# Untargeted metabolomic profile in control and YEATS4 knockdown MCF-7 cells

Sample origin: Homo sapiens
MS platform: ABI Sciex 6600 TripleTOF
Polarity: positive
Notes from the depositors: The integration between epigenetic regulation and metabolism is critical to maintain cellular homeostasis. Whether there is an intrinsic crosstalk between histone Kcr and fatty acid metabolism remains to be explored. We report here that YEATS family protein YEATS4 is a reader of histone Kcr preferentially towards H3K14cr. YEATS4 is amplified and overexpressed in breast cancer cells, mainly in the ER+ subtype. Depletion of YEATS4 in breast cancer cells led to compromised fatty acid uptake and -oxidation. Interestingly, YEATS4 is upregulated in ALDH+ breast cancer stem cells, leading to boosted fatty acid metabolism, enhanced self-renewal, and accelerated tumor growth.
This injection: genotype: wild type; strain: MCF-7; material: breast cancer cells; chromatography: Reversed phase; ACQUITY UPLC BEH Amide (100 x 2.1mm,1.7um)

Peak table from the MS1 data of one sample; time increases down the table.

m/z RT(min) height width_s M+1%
169.155 0.45 1.2e3 6 -
496.488 0.46 5.1e3 2 -
310.243 0.46 2.9e3 6 22
217.135 0.46 2.9e3 6 -
130.081 0.46 2.8e3 6 -
247.126 0.46 1.6e3 5 -
119.049 0.46 1.5e3 6 -
124.102 0.46 1.4e3 6 -
482.469 0.46 1.3e3 4 -
515.483 0.46 1.2e3 6 -
468.453 0.47 9.2e3 3 -
610.268 0.47 5.3e3 6 53
249.013 0.47 3.5e3 3 -
684.296 0.47 2.0e3 6 61
371.366 0.47 1.9e3 6 -
805.660 0.47 1.6e3 4 49
512.485 0.48 4.4e3 2 -
798.618 0.48 2.3e3 2 -
289.218 0.49 1.6e3 3 -
419.371 0.49 1.6e3 5 -
461.425 0.49 1.6e3 2 -
767.541 0.53 3.3e3 3 -
661.558 0.54 1.1e4 2 42
275.186 0.54 1.1e4 2 -
226.187 0.54 1.0e4 3 -
447.277 0.54 8.4e3 3 -
292.212 0.54 8.1e3 3 -
391.260 0.54 7.7e3 3 -
347.220 0.54 6.5e3 2 -
493.357 0.54 6.0e3 3 -
507.374 0.54 4.7e3 3 -
244.201 0.54 4.0e3 3 -
331.229 0.54 3.8e3 2 -
508.377 0.54 3.7e3 3 -
352.336 0.55 9.4e3 2 -
284.306 0.55 9.1e3 4 -
393.100 0.55 6.0e3 4 -
265.264 0.55 5.5e3 3 -
310.324 0.55 4.0e3 3 -
371.330 0.55 2.0e3 5 -
161.137 0.55 1.6e3 5 -
518.399 0.55 1.2e3 6 -
463.347 0.56 1.1e4 4 33
417.351 0.56 7.2e3 2 -
263.247 0.56 4.9e3 4 -
538.185 0.56 4.1e3 11 -
354.352 0.56 3.1e3 4 -
109.106 0.56 2.0e3 7 -
142.127 0.56 2.0e3 5 -
324.303 0.56 2.0e3 4 -
684.234 0.56 2.0e3 4 -
334.322 0.56 1.9e3 4 -
153.094 0.56 1.6e3 4 -
133.106 0.56 1.6e3 9 -
686.228 0.56 1.6e3 16 -
239.156 0.56 1.6e3 4 -
832.274 0.56 1.4e3 5 -
298.284 0.57 1.0e4 4 -
425.395 0.57 4.2e3 4 -
367.350 0.57 3.8e3 4 -
539.186 0.57 3.3e3 4 -
268.276 0.57 3.3e3 4 -
314.315 0.57 2.4e3 4 -
758.250 0.57 1.7e3 5 -
759.250 0.57 1.5e3 7 55
135.085 0.58 7.9e3 3 -
409.177 0.58 6.8e3 3 -
647.532 0.58 5.4e3 3 55
151.101 0.58 1.5e3 4 -
522.256 0.59 1.1e4 3 29
121.069 0.59 1.1e4 3 -
193.165 0.59 1.1e4 3 -
254.256 0.59 7.2e3 4 -
175.152 0.59 5.6e3 3 -
103.057 0.59 3.3e3 3 -
129.058 0.59 2.7e3 3 -
127.042 0.59 2.5e3 3 -
283.128 0.59 2.4e3 3 -
91.055 0.59 1.8e3 4 -
608.266 0.59 1.6e3 3 -
540.470 0.60 9.5e3 3 -
905.510 0.60 8.4e3 3 57
940.572 0.60 7.6e3 4 -
922.563 0.60 5.9e3 3 76
865.539 0.60 5.6e3 7 65
696.532 0.60 3.5e3 3 -
1002.610 0.60 2.6e3 3 -
244.235 0.60 1.7e3 4 -
183.107 0.60 1.4e3 3 -
346.308 0.62 8.0e3 2 -
862.593 0.62 6.8e3 3 60
416.340 0.62 6.4e3 3 -
860.582 0.62 6.3e3 3 53
827.554 0.62 3.8e3 5 42
939.563 0.62 3.2e3 3 -
897.600 0.62 3.2e3 3 -
942.584 0.62 2.8e3 4 74
858.565 0.62 2.8e3 3 -
697.543 0.62 2.6e3 3 -
902.586 0.62 2.4e3 3 -
